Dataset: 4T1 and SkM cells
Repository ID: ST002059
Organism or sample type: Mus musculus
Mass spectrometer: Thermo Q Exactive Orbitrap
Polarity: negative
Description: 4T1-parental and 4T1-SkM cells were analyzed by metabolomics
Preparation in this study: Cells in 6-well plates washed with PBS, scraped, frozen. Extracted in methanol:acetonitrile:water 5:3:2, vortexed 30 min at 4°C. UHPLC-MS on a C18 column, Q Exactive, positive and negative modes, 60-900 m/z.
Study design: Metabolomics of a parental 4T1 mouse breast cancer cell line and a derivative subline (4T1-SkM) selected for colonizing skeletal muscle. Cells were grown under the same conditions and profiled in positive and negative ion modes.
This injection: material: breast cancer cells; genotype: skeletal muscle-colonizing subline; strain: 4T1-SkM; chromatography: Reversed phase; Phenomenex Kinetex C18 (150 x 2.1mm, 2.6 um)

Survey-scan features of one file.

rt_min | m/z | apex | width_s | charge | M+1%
0.76 | 129.878 | 1.3e5 | 5 | - | -
0.76 | 179.936 | 1.1e5 | 1 | - | -
0.77 | 133.013 | 5.3e5 | 2 | - | -
0.77 | 160.841 | 3.8e5 | 2 | - | -
0.77 | 162.838 | 3.7e5 | 2 | - | -
0.77 | 88.003 | 2.7e5 | 5 | - | -
0.77 | 205.839 | 2.5e5 | 1 | - | -
0.77 | 207.836 | 2.1e5 | 1 | - | -
0.77 | 84.008 | 1.7e5 | 4 | - | -
0.77 | 72.992 | 1.6e5 | 4 | - | -
0.77 | 200.965 | 1.6e5 | 2 | - | -
0.78 | 91.002 | 5.8e5 | 6 | - | -
0.78 | 103.014 | 4.6e5 | 64 | - | -
0.78 | 68.013 | 3.6e5 | 12 | - | -
0.78 | 116.070 | 3.5e5 | 2 | - | -
0.78 | 75.007 | 2.9e5 | 4 | - | -
0.78 | 129.055 | 2.7e5 | 3 | - | -
0.78 | 87.007 | 2.1e5 | 3 | - | -
0.78 | 184.058 | 1.5e5 | 2 | - | -
0.78 | 100.003 | 1.4e5 | 3 | - | -
0.78 | 115.039 | 1.3e5 | 4 | - | -
0.78 | 101.023 | 1.3e5 | 4 | - | -
0.78 | 89.023 | 2.1e7 | 2 | 1 | 3
0.78 | 128.034 | 5.6e6 | 2 | - | -
0.78 | 96.959 | 3.6e6 | 2 | - | -
0.78 | 306.077 | 2.8e6 | 2 | - | -
0.78 | 157.011 | 2.2e6 | 2 | - | -
0.78 | 146.982 | 1.6e6 | 2 | - | -
0.78 | 328.059 | 7.3e5 | 2 | - | -
0.78 | 163.839 | 2.2e5 | 6 | - | -
0.78 | 115.002 | 2.1e5 | 2 | - | -
0.78 | 164.947 | 2.0e5 | 2 | - | -
0.78 | 186.929 | 1.9e5 | 2 | - | -
0.78 | 98.955 | 1.5e5 | 2 | - | -
0.79 | 154.918 | 2.7e5 | 2 | - | -
0.79 | 106.040 | 2.4e5 | 12 | - | -
0.79 | 165.836 | 2.1e5 | 6 | - | -
0.81 | 92.927 | 1.1e6 | 8 | - | -
0.81 | 94.924 | 7.6e5 | 8 | - | -
0.81 | 154.927 | 7.1e5 | 8 | - | -
0.81 | 156.924 | 2.4e5 | 8 | - | -
0.81 | 82.953 | 1.4e5 | 5 | - | -
0.81 | 132.945 | 1.2e5 | 7 | - | -
0.81 | 212.886 | 1.2e5 | 6 | - | -
0.81 | 96.921 | 1.1e5 | 8 | - | -
0.84 | 216.928 | 1.3e5 | 7 | - | -
0.84 | 127.000 | 1.1e6 | 15 | 1 | 3
0.87 | 346.056 | 4.2e5 | 2 | - | -
0.89 | 148.043 | 7.8e5 | 1 | - | -
0.89 | 216.031 | 2.2e5 | 1 | - | -
0.89 | 135.030 | 3.5e6 | 1 | - | -
0.89 | 180.066 | 2.2e6 | 1 | - | -
0.89 | 111.019 | 8.7e5 | 1 | - | -
0.89 | 150.041 | 5.0e5 | 1 | - | -
0.89 | 242.078 | 2.5e5 | 1 | - | -
0.90 | 243.062 | 8.2e5 | 2 | - | -
0.92 | 130.086 | 6.9e6 | 3 | 1 | 6
0.92 | 198.074 | 8.0e5 | 3 | 1 | 7
0.92 | 141.016 | 6.4e5 | 16 | 1 | 4
0.92 | 188.045 | 2.3e5 | 3 | 1 | 6
0.92 | 234.976 | 1.7e5 | 19 | 1 | 5
0.92 | 220.960 | 1.6e5 | 18 | - | -
0.95 | 221.958 | 2.1e5 | 18 | 1 | 5
0.95 | 207.942 | 2.0e5 | 19 | - | -
0.95 | 235.973 | 1.7e5 | 27 | - | -
0.95 | 177.967 | 1.6e5 | 20 | - | -
0.95 | 163.952 | 1.4e5 | 32 | - | -
0.97 | 217.119 | 1.5e5 | 2 | - | -
0.98 | 218.103 | 6.6e5 | 2 | - | -
0.99 | 267.073 | 2.6e6 | 2 | 1 | 11
0.99 | 335.061 | 2.6e5 | 2 | - | -
0.99 | 303.050 | 1.5e5 | 2 | - | -
1.01 | 282.084 | 3.3e5 | 2 | 1 | 9
1.03 | 187.108 | 2.5e5 | 2 | 1 | 8
1.03 | 251.104 | 1.3e5 | 2 | - | -
1.06 | 357.089 | 3.4e5 | 2 | - | -
1.15 | 134.893 | 4.2e5 | 38 | - | -
1.16 | 136.891 | 1.3e5 | 38 | - | -
1.19 | 129.054 | 2.6e5 | 3 | 1 | 6
1.23 | 84.989 | 1.3e5 | 38 | - | -
1.26 | 99.019 | 1.2e5 | 61 | - | -
1.27 | 92.024 | 1.4e5 | 50 | - | -
1.28 | 164.071 | 4.0e6 | 2 | 1 | 10
1.28 | 83.024 | 1.1e6 | 50 | - | -
1.28 | 232.059 | 2.7e5 | 2 | 1 | 11
1.28 | 115.050 | 1.9e5 | 56 | - | -
1.33 | 121.028 | 6.5e5 | 2 | 1 | 7
1.46 | 221.093 | 1.7e5 | 2 | 1 | 10
1.54 | 94.979 | 1.1e5 | 28 | - | -
1.62 | 113.034 | 2.4e5 | 62 | - | -
1.63 | 98.023 | 2.5e5 | 58 | 1 | 4
1.63 | 85.003 | 1.3e5 | 62 | - | -
1.63 | 136.050 | 1.2e5 | 50 | - | -
1.63 | 86.023 | 1.1e5 | 50 | - | -
1.70 | 134.046 | 2.3e5 | 2 | - | -
1.70 | 109.039 | 1.9e5 | 50 | - | -
1.70 | 97.039 | 1.6e5 | 51 | 1 | 5
1.71 | 186.113 | 1.1e6 | 2 | - | -
1.71 | 106.040 | 5.6e5 | 4 | 1 | 5
1.71 | 203.082 | 1.6e6 | 2 | 1 | 11
